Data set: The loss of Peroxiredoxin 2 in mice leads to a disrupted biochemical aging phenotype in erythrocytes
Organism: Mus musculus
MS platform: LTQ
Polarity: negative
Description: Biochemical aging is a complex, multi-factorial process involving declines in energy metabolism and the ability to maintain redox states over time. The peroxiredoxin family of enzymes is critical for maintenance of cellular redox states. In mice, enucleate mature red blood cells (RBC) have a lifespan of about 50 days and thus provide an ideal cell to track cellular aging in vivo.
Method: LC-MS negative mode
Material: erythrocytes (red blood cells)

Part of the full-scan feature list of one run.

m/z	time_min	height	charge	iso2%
352.6	3.64	1.0e3	-	-
446.6	3.64	1.0e3	-	-
562.0	3.64	1.0e3	-	-
221.1	3.65	2.9e3	-	-
485.7	3.66	1.2e3	-	-
345.4	3.66	1.1e3	-	-
625.2	3.66	1.1e3	-	-
275.0	3.66	1.0e3	-	-
476.1	3.66	1.0e3	-	-
222.2	3.67	1.7e3	-	-
396.4	3.67	1.7e3	1	-
448.0	3.67	1.4e3	-	-
517.2	3.67	1.0e3	-	-
299.3	3.67	1.5e3	-	-
370.6	3.67	1.4e3	-	-
313.3	3.67	1.3e3	-	-
329.3	3.67	1.2e3	-	-
552.4	3.67	1.1e3	-	-
374.6	3.67	1.1e3	-	-
351.6	3.67	1.0e3	-	-
340.8	3.68	1.4e3	-	-
325.2	3.69	1.6e3	-	-
612.2	3.69	1.5e3	-	-
280.3	3.69	1.3e3	-	-
476.9	3.69	1.0e3	-	-
418.6	3.70	1.5e3	1	-
386.7	3.70	1.0e3	-	-
595.3	3.70	1.0e3	-	-
430.7	3.70	1.0e3	-	-
428.3	3.70	1.1e3	-	-
333.6	3.71	2.4e3	-	-
378.3	3.71	1.1e3	-	-
444.1	3.71	9.9e2	-	-
267.1	3.72	1.7e3	-	-
258.4	3.72	1.2e3	-	-
539.9	3.72	1.1e3	-	-
308.7	3.72	1.1e3	-	-
531.3	3.72	1.1e3	-	-
203.1	3.73	4.8e3	-	-
257.2	3.73	1.7e3	-	-
476.4	3.73	1.6e3	-	-
387.3	3.73	1.4e3	-	-
434.2	3.73	1.4e3	-	-
394.8	3.73	9.9e2	-	-
502.3	3.73	2.0e3	-	-
618.0	3.73	1.3e3	-	-
348.6	3.73	1.1e3	-	-
259.1	3.73	1.0e3	-	-
261.0	3.74	1.9e3	-	-
326.4	3.74	1.3e3	-	-
414.8	3.74	1.3e3	-	-
571.9	3.74	1.2e3	-	-
500.9	3.74	1.1e3	-	-
412.5	3.74	1.0e3	-	-
540.4	3.74	9.9e2	-	-
246.1	3.75	1.8e3	-	-
416.8	3.75	1.5e3	-	-
429.9	3.75	1.2e3	-	-
331.5	3.75	1.2e3	-	-
363.3	3.75	1.1e3	-	-
305.1	3.75	9.9e2	-	-
439.9	3.76	1.7e3	-	-
365.6	3.76	1.0e3	-	-
446.9	3.77	1.9e3	1	-
328.6	3.77	1.8e3	-	-
327.0	3.77	1.1e3	-	-
355.1	3.77	1.2e3	-	-
460.3	3.77	1.1e3	-	-
612.6	3.77	1.0e3	-	-
480.0	3.78	1.1e3	-	-
499.9	3.78	1.0e3	-	-
303.9	3.78	9.9e2	-	-
287.0	3.79	1.4e3	-	-
602.8	3.79	1.2e3	-	-
662.2	3.79	1.0e3	-	-
448.7	3.80	1.2e3	-	-
310.1	3.80	1.0e3	-	-
261.1	3.80	2.2e3	-	-
417.8	3.80	1.5e3	-	-
362.8	3.80	1.3e3	-	-
476.0	3.80	1.2e3	-	-
445.4	3.80	1.2e3	-	-
344.3	3.80	1.0e3	-	-
303.1	3.80	1.0e3	-	-
301.1	3.81	2.4e3	-	-
434.4	3.81	1.3e3	-	-
204.2	3.82	2.1e3	-	-
262.0	3.82	1.6e3	-	-
500.3	3.82	1.5e3	-	-
484.7	3.82	1.3e3	-	-
538.3	3.82	1.3e3	-	-
246.8	3.82	1.3e3	-	-
222.1	3.82	1.0e3	-	-
316.6	3.83	3.2e3	-	-
272.8	3.83	2.1e3	-	-
590.1	3.83	2.1e3	-	-
343.4	3.83	1.1e3	-	-
422.6	3.83	1.1e3	-	-
420.7	3.83	1.0e3	-	-
388.2	3.83	1.0e3	-	-
